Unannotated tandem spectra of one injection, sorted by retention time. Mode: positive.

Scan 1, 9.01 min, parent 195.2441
105.0810 4
125.0531 35
153.0514 21
164.9969 100
167.1134 6

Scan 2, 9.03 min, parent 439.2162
231.0824 8
281.2128 8
283.1843 10
285.0753 15
303.0843 44
303.9940 7
309.1371 7
311.2104 6
337.3047 6
339.9788 30
340.9800 7
349.2049 7
379.0540 7
391.2141 7
393.2579 12
403.2765 15
404.2256 10
419.1982 21
420.2213 18
421.2353 100
422.2344 34
423.1746 7

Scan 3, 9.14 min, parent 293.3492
109.1045 33
121.1148 5
137.0644 79
138.0712 8
147.0412 6
149.1571 4
155.0832 5
163.1393 9
165.1053 49
166.1423 4
169.0408 5
173.0469 6
179.1007 5
183.1271 5
187.0833 10
191.0449 7
215.2023 5
229.1725 11
239.1836 11
257.2020 15
275.1401 100
276.1957 20

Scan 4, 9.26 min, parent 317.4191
139.0979 4
164.9898 13
171.1450 13
186.2091 15
217.0917 70
218.9906 25
255.1781 54
272.3161 50
282.3334 12
297.2408 28
299.0952 100
300.3060 27

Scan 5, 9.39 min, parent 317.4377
106.0550 13
164.9529 9
199.0524 5
208.0217 5
211.1304 10
215.2091 6
217.0456 100
219.8968 6
226.2405 4
238.9906 8
242.1154 5
250.1203 6
253.1788 4
262.0553 4
271.2192 19
282.2051 16
289.0842 5
297.3239 71
298.2820 12
299.1570 51
300.2378 23
315.8356 4

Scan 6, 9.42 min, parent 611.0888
220.0051 7
223.0851 4
283.0568 5
291.1190 4
315.1773 4
317.1729 100
318.2424 10
415.0654 4
416.1478 4
417.1498 3
431.1783 4
538.2318 4
548.0972 4
549.2091 4
556.3086 8
575.2146 5
591.2650 18
592.0862 9
592.2982 7
593.1448 5
593.9968 4
594.2842 12

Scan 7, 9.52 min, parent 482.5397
155.0605 2
167.0446 2
183.0217 2
194.0529 11
226.0674 21
227.0272 3
265.2229 2
282.2999 2
300.3124 8
301.3279 2
328.2415 7
329.3130 2
432.3083 11
433.2791 3
446.3157 5
450.3144 69
450.8539 2
451.2981 14
452.3511 3
464.3248 100
465.3380 29
466.3362 6

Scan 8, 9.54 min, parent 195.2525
117.0723 20
134.9902 94
137.0528 100
150.9904 54
161.0843 32
165.0682 54
174.9321 63
175.0852 17

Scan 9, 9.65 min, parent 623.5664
351.1646 7
369.1219 27
369.9597 5
379.2095 4
405.1161 6
423.1832 100
424.1933 16
441.1762 15
442.1360 6
477.2078 44
478.2728 6
495.1851 44
495.2725 6
496.1965 7
517.6157 4
522.9398 6
551.1658 88
552.2694 15
569.1934 88
570.1440 13
576.1215 3
605.2476 5

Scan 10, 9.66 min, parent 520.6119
184.0575 100
184.9841 10
280.1983 4
319.0264 2
321.1468 1
324.9596 1
333.3654 1
334.1155 1
338.3969 2
351.1468 1
390.0847 1
424.9038 2
441.7125 1
473.8655 2
475.9263 2
485.0300 2
489.1471 1
502.2746 87
503.2074 17
503.4462 1
504.1847 5
516.3038 1

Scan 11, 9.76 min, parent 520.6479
184.0638 33
502.2925 100
503.2733 25
504.3027 5

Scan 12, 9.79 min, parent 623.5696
299.0626 34
349.1288 68
369.1033 37
419.1589 49
423.2134 100
424.2176 22
430.2671 32
456.3377 36
477.1426 23
477.3072 25
495.2099 77
526.5912 30
551.2051 90
552.2368 21
569.1155 62
570.2595 26
576.0746 24
578.1721 35
586.2754 27
604.1394 55
605.1211 28
606.2884 40

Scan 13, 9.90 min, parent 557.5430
243.1216 13
261.2484 12
271.1609 5
279.2263 100
280.1985 11
319.2599 5
401.3037 5
403.3081 37
404.3050 12
406.2949 5
443.3764 9
444.4074 7
445.3806 10
503.4437 5
511.4338 9
521.3426 38
522.4908 15
536.0530 5
538.3584 5
539.3923 49
540.2514 10
540.4969 5

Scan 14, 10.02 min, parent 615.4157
217.0414 4
245.0924 7
259.0561 95
260.0711 20
261.0485 3
301.1768 6
317.1932 5
319.1978 100
320.1967 20
329.1404 16
330.0946 15
331.1887 11
347.1655 6
348.1911 4
349.1166 4
572.1864 4
581.2753 3
595.3208 7
596.1913 8
597.1310 6
597.3267 3
598.3684 8

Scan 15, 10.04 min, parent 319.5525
135.1347 33
179.1237 49
186.1472 20
193.0846 50
202.0217 21
218.9905 27
227.0221 24
231.1062 21
237.7425 20
238.1165 62
249.1071 21
251.2095 28
263.0222 22
265.1527 25
278.1158 32
279.1780 20
283.0376 93
300.3632 26
301.0701 95
301.3461 32
302.1684 100
303.2279 36

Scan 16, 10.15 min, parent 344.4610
102.1308 4
120.1387 10
153.1037 2
163.0845 2
184.2171 40
185.2160 5
186.1998 100
187.2037 16
188.1184 2
202.1835 16
231.0541 2
240.2736 2
241.8655 2
281.2040 3
298.3448 2
300.2414 4
309.7825 2
311.1268 2
325.2328 4
327.1311 2
330.1780 1
342.3654 19

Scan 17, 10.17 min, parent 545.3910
255.1229 13
319.1679 32
320.1714 10
333.1088 9
335.1741 14
337.2207 100
338.2255 21
350.0911 11
351.0554 18
352.1174 9
354.0864 7
403.1725 8
411.3261 9
459.3036 9
482.2887 9
508.3050 12
509.1929 7
526.2010 54
527.2569 53
528.3362 55
529.0601 11
529.3260 24

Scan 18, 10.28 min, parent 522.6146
184.0541 100
185.0371 4
485.9920 1
487.1061 1
504.3294 95
505.3434 24
506.2707 3

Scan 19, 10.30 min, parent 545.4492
255.1898 5
337.1968 7
349.0724 6
350.1217 7
351.1163 22
352.1187 9
353.0716 6
378.1838 5
445.1184 6
446.1646 6
483.1423 6
485.2434 100
486.2127 28
487.2701 6
508.2015 5
511.1767 6
525.3950 13
526.2571 29
526.4788 4
527.2413 39
528.2380 24
529.2659 18

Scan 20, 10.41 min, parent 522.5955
184.0350 44
209.0170 28
210.0071 4
295.1760 7
349.1802 2
367.0924 10
368.1263 2
377.3088 2
391.2325 2
397.0587 3
450.3442 3
475.4635 2
485.2149 8
487.1144 6
492.3564 3
502.1977 2
502.7776 3
503.2504 46
503.7742 2
504.3087 100
505.3251 30
506.3048 9

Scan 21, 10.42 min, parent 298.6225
106.9583 40
119.0482 3
148.0782 15
151.1354 2
155.9284 9
180.1779 11
186.1776 7
196.9903 24
217.1768 11
251.1468 10
279.1995 100
282.1782 26
286.1144 7

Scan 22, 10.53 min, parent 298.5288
135.1102 15
147.0530 12
158.1259 61
161.0845 7
165.1375 9
177.0840 7
186.9905 12
195.0836 9
197.0531 8
206.0844 20
215.1779 12
227.1553 11
243.0535 9
249.9907 25
261.1441 24
278.0847 13
279.2817 100
279.7766 9
280.3220 48
280.8401 8
282.0522 7
283.0175 14

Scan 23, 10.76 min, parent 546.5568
173.0799 6
227.1501 7
255.1289 76
256.1901 12
293.2045 7
362.1774 10
363.1602 15
404.2408 9
465.2538 14
466.2180 8
467.3433 14
483.2554 27
484.3072 7
485.3016 12
492.2589 29
493.2629 22
510.2432 53
511.2332 86
512.2174 20
528.2361 20
529.2084 100
530.2332 33

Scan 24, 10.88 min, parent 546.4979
253.0887 5
255.1332 30
256.1172 5
337.2506 7
339.2531 6
357.1415 5
403.1119 8
404.2419 8
422.2491 5
467.2580 5
483.2240 7
493.2476 8
499.2156 17
501.2278 10
510.2934 12
511.2295 18
512.2124 7
527.2463 10
528.2453 26
528.8403 11
529.2496 100
530.2151 25

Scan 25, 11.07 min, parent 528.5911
227.2006 3
229.1853 6
254.1071 2
255.1744 6
283.1182 3
335.2281 13
336.2216 3
359.1995 3
361.2276 7
362.1399 4
363.1250 10
467.2327 3
482.2704 7
483.2258 8
484.2870 3
493.2729 6
494.2471 3
509.3813 3
510.2701 87
511.2411 100
512.2186 34
513.2118 2

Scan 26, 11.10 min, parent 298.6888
135.0222 72
136.9594 20
142.1152 17
155.1468 16
165.0847 16
200.1783 25
209.0840 29
213.9665 13
233.0590 15
238.1781 16
243.2192 45
251.2041 31
254.9972 17
261.1607 100
262.2413 21
263.2404 12
266.0219 44
279.0528 74
279.2827 69
280.1869 49
281.1161 51
295.7421 14

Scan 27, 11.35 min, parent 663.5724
336.1432 67
406.1372 17
449.2945 35
481.2823 17
495.3556 15
496.0949 15
543.3636 100
544.3091 29
544.5396 16
549.2875 54
551.2847 52
552.2324 26
585.3192 14
607.2277 77
608.2728 28
617.2517 16
627.1368 16
629.4270 17
644.1794 21
645.0507 19
645.2990 20
646.3239 44

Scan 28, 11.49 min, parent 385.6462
134.0899 30
216.2405 24
227.1406 30
253.0218 41
296.2927 28
310.3219 36
324.2757 65
324.9621 32
328.3682 77
339.1779 36
342.3293 25
344.6556 26
347.9907 28
349.2619 48
350.0540 43
357.2406 33
366.0381 32
366.3068 66
367.1832 100
368.1992 62
371.8654 28
374.0843 25

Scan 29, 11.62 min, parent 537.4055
165.0102 65
166.0680 7
189.0721 5
261.1124 4
273.1838 3
329.1205 3
341.1203 4
361.2871 6
397.1655 4
409.2410 5
421.2551 4
439.1913 7
477.2423 3
478.3955 4
481.2100 16
482.1683 5
501.2982 4
517.2849 100
518.3058 48
519.2869 21
520.2695 41
521.2725 17

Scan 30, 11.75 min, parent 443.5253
165.1956 4
249.1407 6
257.0021 7
261.1367 10
285.0971 15
301.1905 11
311.3028 31
312.2487 5
317.1579 4
373.2438 6
391.2288 6
397.1748 6
401.2260 5
407.2398 7
409.2679 100
410.2001 15
424.1258 8
424.3911 16
425.3648 15
426.3222 8
427.2323 40
428.9613 6

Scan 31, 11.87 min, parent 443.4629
188.1688 8
261.0537 14
271.1428 7
275.2148 8
311.2640 24
315.1363 7
318.0788 6
337.2025 7
343.1956 10
344.0795 7
355.0825 7
379.1775 7
383.2936 13
396.2962 7
397.2057 12
398.2493 7
399.2360 7
409.2472 13
424.3006 54
425.2687 100
426.3105 33
427.2241 12

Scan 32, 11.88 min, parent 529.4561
233.0607 9
255.2097 10
310.3101 11
321.1458 16
335.1352 32
348.1851 9
394.2562 15
402.2205 9
420.1790 9
422.0943 11
446.1820 10
469.4737 9
483.2905 14
484.3194 14
492.1782 10
493.1829 8
493.4018 8
510.2952 100
511.2268 65
511.4190 22
512.1867 33
513.2151 25

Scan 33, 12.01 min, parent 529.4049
255.1478 9
281.2782 7
295.2523 12
297.2768 4
305.2102 17
314.1374 10
323.2317 41
324.1824 4
394.1553 4
407.3349 6
422.2210 10
443.2049 4
448.2343 8
460.2153 9
462.2199 100
469.1960 5
494.2660 5
495.2085 14
510.3061 9
511.2881 6
512.2845 65
513.2634 34

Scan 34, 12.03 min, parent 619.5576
323.2271 15
362.4172 12
439.2025 18
463.1846 15
480.4387 15
499.3864 31
522.1342 17
533.1053 21
541.1996 18
549.2600 14
552.2623 16
553.2972 11
555.1211 12
561.1902 13
573.4246 16
575.2448 13
583.3004 19
591.2952 12
600.3247 61
601.3255 81
602.4098 100
603.3379 64

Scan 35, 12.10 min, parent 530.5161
255.0929 6
281.2028 14
295.2131 19
296.2253 4
297.2081 4
305.1606 16
314.0431 6
323.2153 31
324.2033 8
340.1262 3
407.2744 5
422.1859 8
448.2610 4
460.2394 7
462.2108 100
463.2136 26
468.1955 4
495.2401 10
496.1932 4
512.2720 66
513.2609 53
514.2368 9

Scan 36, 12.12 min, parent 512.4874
168.9974 25
171.1322 32
173.0445 27
281.1578 45
293.2155 48
295.1710 48
297.2465 72
305.2204 43
323.1950 100
335.1673 44
336.1956 31
363.2049 24
378.2585 33
404.1959 49
405.1828 34
406.2303 33
407.3613 30
429.2979 28
467.2383 37
494.3063 55
495.3073 50
496.2785 32

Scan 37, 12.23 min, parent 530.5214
255.1237 6
281.2315 15
295.1929 15
305.2540 14
306.2151 5
314.1166 13
319.1849 6
323.2200 43
324.2453 8
407.1940 6
422.1416 6
448.2165 10
460.1706 7
462.2165 100
463.2021 31
469.3222 7
494.3249 8
495.2413 13
511.3453 16
512.2808 92
513.2449 74
514.2511 17

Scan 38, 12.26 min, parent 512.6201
203.1343 15
227.1739 3
241.1649 3
275.1570 14
293.2016 100
294.1218 7
295.1777 5
323.2471 12
327.1029 4
355.1701 13
356.1898 3
397.2582 6
406.2915 3
439.2854 3
455.1871 4
477.2801 3
484.1751 3
493.2581 8
494.2131 6
494.4312 3
495.3144 16
496.2179 6

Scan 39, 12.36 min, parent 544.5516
175.1271 11
281.1574 9
295.1672 9
323.2079 12
363.2040 12
375.2269 19
393.1750 12
394.2807 11
400.2436 11
410.1361 9
420.2401 50
421.2095 12
438.2588 11
480.2263 12
481.2607 16
499.2096 15
508.2135 35
509.2456 30
516.2474 9
526.2133 100
527.2371 43
528.2170 19

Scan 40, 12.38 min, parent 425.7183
124.9885 6
170.0176 8
213.1552 6
218.1695 6
231.0949 16
283.1933 6
285.1525 9
301.0881 10
303.3248 8
313.2049 7
315.1141 7
339.2385 9
361.3507 7
364.2460 9
379.2554 11
380.2555 6
381.2743 21
389.2192 9
397.2646 12
407.2655 100
408.2964 28
409.3114 25

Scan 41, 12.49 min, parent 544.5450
209.0321 38
281.2540 14
307.2253 15
349.1898 12
377.2601 12
378.1783 15
401.2157 15
408.1588 14
435.1657 12
437.1145 13
487.2888 18
498.4448 19
499.2285 29
501.3025 16
507.0948 17
508.2351 21
525.4061 100
525.9458 17
526.2089 95
526.4276 48
527.3091 56
528.2876 23

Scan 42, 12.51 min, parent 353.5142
135.1780 15
185.1782 19
194.1137 18
203.1470 30
205.2093 21
211.9905 25
213.0532 25
227.1157 14
243.8961 16
247.2407 12
249.0529 25
261.0533 20
277.2721 21
279.1646 18
284.7720 26
298.1781 14
307.2242 72
319.3179 57
333.1887 38
334.1372 100
335.1498 25
336.1845 30

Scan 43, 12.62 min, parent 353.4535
167.1156 19
194.0844 32
200.1796 20
213.1782 17
223.1794 30
244.9908 13
259.0540 20
281.2097 11
285.0864 20
296.1974 12
307.2150 20
309.6782 16
316.2044 35
330.1312 20
332.0020 14
332.9280 36
333.2774 19
334.0898 100
335.1193 94
336.2418 12
337.3272 35

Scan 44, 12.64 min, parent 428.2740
191.0887 5
233.1389 6
244.1851 10
246.1904 5
283.1921 8
285.1551 18
309.2177 19
311.2353 6
325.1524 6
339.2036 5
369.3312 10
370.2288 6
381.4243 7
382.2893 6
391.2041 13
393.2346 5
397.1729 5
408.3128 21
408.8361 6
409.2670 100
410.2636 30
411.3102 35

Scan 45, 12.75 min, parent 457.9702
212.2168 28
213.2340 4
221.0895 1
269.0950 1
290.2021 2
366.3825 100
367.3761 24
376.0650 3
411.3321 1
413.1961 2
414.3448 1
421.2060 1
438.0732 2
438.4362 3
439.2398 3
440.3023 1
441.1843 1
448.2216 1

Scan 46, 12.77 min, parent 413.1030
145.1043 14
157.1347 15
171.0789 10
212.2135 10
213.0731 10
217.0448 36
225.1460 9
240.2732 29
241.2641 9
245.0870 17
253.1703 10
269.1473 11
285.1647 12
287.0831 18
323.1552 9
341.1637 11
365.3045 10
383.2846 16
393.2731 100
394.3671 35
395.2698 28
396.3318 21

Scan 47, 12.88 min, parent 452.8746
184.1891 6
310.3647 10
311.3711 2
312.3493 100
313.3819 23
314.3684 1

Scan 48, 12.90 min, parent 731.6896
449.3625 7
464.2374 18
465.1806 11
481.1902 12
503.2759 7
511.2372 11
518.2757 9
520.2426 100
521.2266 15
522.2896 8
537.2097 8
567.1784 10
619.1724 10
620.1598 7
658.2374 11
675.2513 99
676.2831 35
677.2358 20
712.2780 6
714.3117 85
715.3258 43
716.2927 29

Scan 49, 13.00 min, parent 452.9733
224.9612 11
295.1389 35
309.1846 100
310.3577 34
313.3712 54
325.1434 83
339.1304 12
410.3577 17
411.1707 70
411.3363 11
413.2102 78
431.4930 23
431.7886 9
432.2988 40
432.6888 42
433.1351 22
433.3848 21
433.6546 17
434.1464 14
449.4898 14
450.1389 12
450.9423 10

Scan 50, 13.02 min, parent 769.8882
265.0963 12
269.1043 15
279.1238 25
281.1300 16
295.1252 26
297.1270 17
309.1565 100
310.1291 11
311.0775 33
323.0999 16
325.1133 67
326.1166 8
327.1326 38
339.1193 8
353.1379 8
391.2049 8
410.3100 8
411.2018 50
412.2154 18
413.2011 18
513.2853 10
749.4672 12

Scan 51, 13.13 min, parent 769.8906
309.2497 91
425.1264 26
487.2269 30
489.3175 52
511.4031 23
513.3329 50
515.3208 41
595.4436 44
609.1559 38
610.2726 24
625.1743 33
655.4211 100
722.4388 36
723.3781 26
725.3493 28
727.3621 23
749.5337 63
750.4401 34
751.2767 39
751.4981 23
752.5067 32
753.4661 55

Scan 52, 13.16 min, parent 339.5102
114.9617 11
121.1054 11
191.2151 11
193.1387 12
197.1318 20
200.1478 14
213.1676 19
223.1031 30
226.2332 69
227.0774 28
241.0338 12
251.1781 14
269.2019 26
284.2093 17
296.3267 28
303.3338 68
304.2763 14
314.3033 13
321.2637 100
322.3660 16
335.6793 12
336.2094 10

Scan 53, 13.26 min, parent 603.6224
220.9744 2
239.0585 2
391.2957 2
393.3948 1
395.3335 2
409.2523 2
439.3472 1
483.3483 100
484.3285 36
485.3413 3
499.3415 4
500.3569 2
515.2778 2
523.3140 23
524.2789 3
525.3257 2
569.2392 2
584.3617 3
585.3173 21
586.3293 8
587.2653 3
595.3074 1

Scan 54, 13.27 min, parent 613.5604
300.1157 1
317.1818 9
318.2273 1
331.1439 15
332.0973 2
335.2206 100
336.1642 15
336.3235 2
337.2062 5
357.0775 2
389.2557 5
435.2160 2
489.2367 2
525.3760 2
535.2700 1
537.4254 2
540.2811 5
586.4177 1
594.3328 3
595.2188 3
596.3772 3
597.2803 3

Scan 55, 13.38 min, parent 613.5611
299.1490 100
300.2146 18
301.1772 39
313.1433 10
317.1672 5
319.2477 14
331.1096 30
335.2148 58
336.2016 8
337.2172 63
338.1468 5
480.7607 3
535.2734 17
564.9205 4
566.3411 8
567.2690 7
568.3049 7
593.1951 5
594.3638 12
595.3362 10
597.3593 5
611.3927 9

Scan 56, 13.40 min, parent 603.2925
265.1580 4
347.2210 3
393.3981 3
421.2064 54
422.2346 41
423.2094 5
483.3546 100
484.3605 30
485.3547 3
500.4418 3
523.2933 22
524.2137 3
542.2876 3
556.2477 3
557.3233 6
561.0549 5
563.0298 5
583.2625 3
584.2330 3
585.3190 17
586.3478 4
601.3109 10

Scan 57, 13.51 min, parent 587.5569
279.2767 24
293.1319 34
303.1687 24
305.0230 63
318.2027 49
337.0975 49
393.3534 31
447.2255 26
501.2733 25
523.3949 25
527.3033 47
529.2786 27
543.2954 52
550.3657 39
551.3553 100
552.3620 43
553.4515 28
567.4626 85
568.2670 32
569.3237 74
570.1974 41
571.3593 49

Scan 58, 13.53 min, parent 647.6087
235.0098 8
291.0144 6
313.0589 8
339.2919 7
385.2360 21
441.2576 47
442.2744 19
527.3870 100
528.3962 36
529.3165 9
534.3652 6
567.3514 19
568.4263 6
591.3241 44
592.2733 12
601.3419 9
610.3480 8
611.2896 9
628.4183 10
629.2884 32
630.3541 19
631.3259 11

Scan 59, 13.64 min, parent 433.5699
142.9854 7
164.0829 16
289.2089 51
291.2094 70
322.0515 16
361.2094 51
363.1776 40
381.0833 23
387.1470 74
409.3338 41
414.2453 67
415.2406 100

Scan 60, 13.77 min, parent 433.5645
162.8851 6
172.1155 6
186.2092 7
197.9590 9
209.0110 6
226.1979 10
238.0843 7
256.0219 8
313.2585 10
333.0851 7
377.2410 7
387.4002 8
392.1725 27
393.8975 8
396.3922 58
401.3035 7
406.2404 8
414.3378 100
415.2392 13
415.4150 6
416.2375 15
418.4522 18

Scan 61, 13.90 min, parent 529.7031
166.9823 19
251.1655 93
325.1168 20
337.1383 35
360.3431 100
361.4060 21
411.3621 25
458.3789 25
471.2030 17
483.3151 36
484.0824 18
485.2194 22
487.2230 21
492.6942 25
510.1058 32
510.3408 19
510.5177 24
511.1112 22
511.3982 39
512.2723 34
513.5020 17
520.1910 18

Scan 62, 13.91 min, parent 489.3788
147.1061 1
149.0761 1
167.0089 15
177.1298 2
191.0242 2
193.1782 1
195.0824 2
209.0404 100
210.0303 5
211.0782 1
221.1306 1
239.0529 3
295.3638 2
393.0846 1
419.2598 2
429.2523 1
445.3361 26
446.2770 1
446.7499 2
448.2209 2
471.2704 2
487.3107 6

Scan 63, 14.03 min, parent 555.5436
253.1086 50
263.0851 24
270.2088 53
283.2672 35
298.3134 100
311.2879 35
312.1333 31
327.1652 41
371.1986 37
467.3227 27
484.2094 24
508.1974 26
511.2365 28
520.4923 24
523.1754 32
523.3667 29
527.3305 26
532.0946 26
535.8237 29
536.1124 24
538.4344 51
539.1168 26

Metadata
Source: Fungi
MS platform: amaZon X
Preparation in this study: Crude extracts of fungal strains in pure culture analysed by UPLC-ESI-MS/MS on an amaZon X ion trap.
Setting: root endosphere isolate
Method: UPLC-ESI-MS/MS, amaZon X
Material: crude extract of pure fungal culture
Data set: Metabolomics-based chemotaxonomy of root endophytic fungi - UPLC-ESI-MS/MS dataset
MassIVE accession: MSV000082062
